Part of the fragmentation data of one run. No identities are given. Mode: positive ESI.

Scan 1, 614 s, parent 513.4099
质荷比  相对强度
82.075  9
102.092  8
146.912  7
166.093  8
182.122  7
225.133  7
245.136  11
256.263  26
257.265  10
277.222  7
283.261  21
287.047  7
509.568  7
513.411  100

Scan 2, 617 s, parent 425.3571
质荷比  相对强度
109.106  9
135.122  12
137.093  9
145.017  8
162.916  8
174.991  12
179.990  9
180.991  8
213.149  8
213.974  9
219.178  9
336.094  8
382.127  9
425.355  100

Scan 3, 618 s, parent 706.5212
质荷比  相对强度
306.132  17
334.128  8
352.139  12
392.272  12
427.154  9
438.286  8
482.271  10
483.275  8
523.469  13
550.409  11
594.395  29
595.399  12
663.450  8
706.523  100

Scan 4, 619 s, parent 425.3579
质荷比  相对强度
135.045  9
160.990  8
176.985  8
179.036  8
184.984  7
197.060  8
199.022  12
211.146  9
217.047  15
365.115  8
389.346  7
389.385  8
422.315  11
425.357  100

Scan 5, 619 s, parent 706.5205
质荷比  相对强度
89.073  16
131.011  18
324.142  20
334.128  18
438.290  20
482.272  31
483.280  21
495.268  16
500.669  16
523.473  36
551.323  17
594.395  47
663.454  22
706.528  100

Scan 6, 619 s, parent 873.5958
质荷比  相对强度
117.090  5
157.104  4
157.122  6
175.133  8
186.126  6
389.247  5
429.280  5
447.289  10
563.375  8
621.418  6
622.422  5
679.461  5
795.550  4
873.598  100

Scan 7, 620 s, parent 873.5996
质荷比  相对强度
117.091  6
157.106  6
175.134  8
186.121  5
233.176  5
389.248  5
447.290  6
503.323  4
505.328  4
621.414  10
737.491  7
738.501  5
795.537  5
873.599  100

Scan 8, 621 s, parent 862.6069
质荷比  相对强度
117.091  75
157.103  55
157.122  51
175.132  81
389.247  60
447.290  100
505.334  89
563.373  72
621.413  71
679.457  83
735.484  53
737.501  86
795.537  68
853.585  59

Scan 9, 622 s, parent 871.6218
质荷比  相对强度
115.076  74
117.090  96
157.102  53
157.122  44
175.133  58
186.124  99
215.143  47
389.249  88
447.292  100
505.331  86
563.375  74
621.416  76
679.452  64
795.544  43

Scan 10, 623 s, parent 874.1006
质荷比  相对强度
117.091  3
175.129  4
447.293  4
505.333  5
506.331  5
563.375  5
621.417  4
622.422  4
679.456  5
680.460  3
737.503  4
795.538  3
872.590  4
874.099  100

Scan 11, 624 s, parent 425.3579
质荷比  相对强度
97.100  8
101.071  10
107.000  9
155.037  9
161.064  7
167.088  9
170.996  8
174.056  8
184.984  11
203.110  9
211.001  10
221.134  9
325.216  7
425.360  100

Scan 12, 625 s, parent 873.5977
质荷比  相对强度
117.090  3
233.174  4
389.249  3
447.290  7
505.334  5
506.334  4
563.374  3
621.418  8
679.456  6
680.457  2
737.498  6
738.511  3
795.544  3
873.598  100

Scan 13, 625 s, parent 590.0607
质荷比  相对强度
157.103  17
157.126  19
175.078  17
310.335  18
311.235  20
342.227  20
389.247  46
503.319  19
505.154  21
505.347  18
563.383  17
584.682  21
587.417  19
590.061  100

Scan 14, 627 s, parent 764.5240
质荷比  相对强度
115.075  17
117.091  17
157.104  18
157.123  20
186.128  18
380.242  40
409.770  23
438.283  35
447.293  17
467.302  18
505.331  29
563.378  19
583.394  23
764.523  100

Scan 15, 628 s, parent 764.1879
质荷比  相对强度
331.203  23
380.246  27
409.265  15
438.284  27
438.792  15
447.290  14
466.305  15
467.306  14
467.809  20
496.827  25
554.370  18
679.460  16
737.489  17
764.189  100

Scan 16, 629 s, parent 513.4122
质荷比  相对强度
80.950  8
133.103  8
173.066  7
208.974  7
241.085  7
256.260  31
257.264  14
274.801  7
283.262  19
299.172  8
327.212  7
345.212  7
467.349  9
513.411  100

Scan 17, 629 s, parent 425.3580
质荷比  相对强度
116.973  25
140.081  11
140.986  10
158.994  10
178.999  10
187.027  17
189.008  9
191.004  9
205.021  14
217.085  12
236.227  9
241.073  12
337.188  10
425.360  100

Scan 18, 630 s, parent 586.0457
质荷比  相对强度
177.122  19
309.948  21
313.195  19
349.962  22
351.215  17
351.966  18
371.234  20
380.738  17
390.080  21
438.284  18
455.981  29
475.994  23
558.015  100
586.046  54

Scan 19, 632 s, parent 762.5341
质荷比  相对强度
117.092  55
351.226  34
389.252  48
409.757  32
438.289  50
447.294  55
467.307  100
496.327  57
496.826  39
505.335  42
563.377  52
583.889  31
612.411  32
679.456  33

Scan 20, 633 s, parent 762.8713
质荷比  相对强度
117.090  59
157.106  60
175.134  53
215.140  54
322.203  49
389.254  70
409.262  52
438.287  85
439.792  55
447.296  73
467.306  100
467.831  49
525.346  98
679.466  87

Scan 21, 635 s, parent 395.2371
质荷比  相对强度
117.071  48
134.096  67
141.993  65
159.060  53
170.993  81
173.007  64
174.989  100
206.207  46
299.132  46
303.236  51
322.250  45
350.240  45
393.289  64
395.235  49

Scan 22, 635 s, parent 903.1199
质荷比  相对强度
99.079  16
115.073  6
175.132  6
186.125  6
233.174  6
447.290  6
505.331  10
564.377  6
621.410  7
679.456  7
737.492  6
795.545  6
901.613  16
903.119  100

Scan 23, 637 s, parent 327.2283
质荷比  相对强度
110.107  7
116.972  10
194.872  10
215.887  12
216.889  8
220.870  13
233.896  17
243.878  8
253.901  7
257.156  7
283.200  7
284.289  18
325.214  30
327.228  100

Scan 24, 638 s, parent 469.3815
质荷比  相对强度
100.981  5
170.997  5
217.909  5
241.073  6
258.819  5
259.132  5
273.140  5
287.172  7
339.181  5
355.184  5
399.122  5
466.546  7
467.842  5
469.384  100

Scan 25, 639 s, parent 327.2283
质荷比  相对强度
115.964  7
116.972  7
192.872  9
215.889  10
222.881  10
228.893  6
230.864  7
233.899  18
240.874  7
243.883  9
251.910  9
256.266  12
325.213  20
327.228  100

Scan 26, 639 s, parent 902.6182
质荷比  相对强度
157.120  4
175.131  4
186.123  4
389.252  6
447.293  6
505.330  6
563.374  5
564.375  4
621.416  7
679.463  6
737.498  6
738.496  4
795.539  5
902.620  100

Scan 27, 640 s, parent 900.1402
质荷比  相对强度
87.044  49
117.091  100
175.132  67
186.124  60
215.141  54
233.174  54
389.248  57
447.291  76
505.335  84
563.374  78
621.415  82
679.460  85
737.501  43
795.544  54

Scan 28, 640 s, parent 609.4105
质荷比  相对强度
101.099  7
174.072  6
215.145  7
332.070  6
351.226  8
380.243  6
409.765  8
438.288  8
438.790  6
467.311  7
496.327  6
564.381  7
606.694  6
609.408  100

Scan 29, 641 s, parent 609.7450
质荷比  相对强度
117.094  8
175.134  14
322.201  10
331.208  15
389.249  10
438.280  9
447.291  21
467.303  8
505.332  17
516.356  8
546.376  8
563.372  13
564.367  9
609.745  100

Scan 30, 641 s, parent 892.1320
质荷比  相对强度
115.075  39
117.091  100
175.132  57
186.124  36
233.174  62
389.250  68
447.289  74
505.329  37
563.372  57
621.416  64
679.462  62
737.501  40
795.538  38
853.586  37

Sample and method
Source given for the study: environmental samples
Instrument: maXis
Preparation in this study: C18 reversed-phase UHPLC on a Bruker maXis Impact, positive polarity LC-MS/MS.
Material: bacterial isolate
Setting: cave
Title: Cave Bacteria Metabolic Profiling
MassIVE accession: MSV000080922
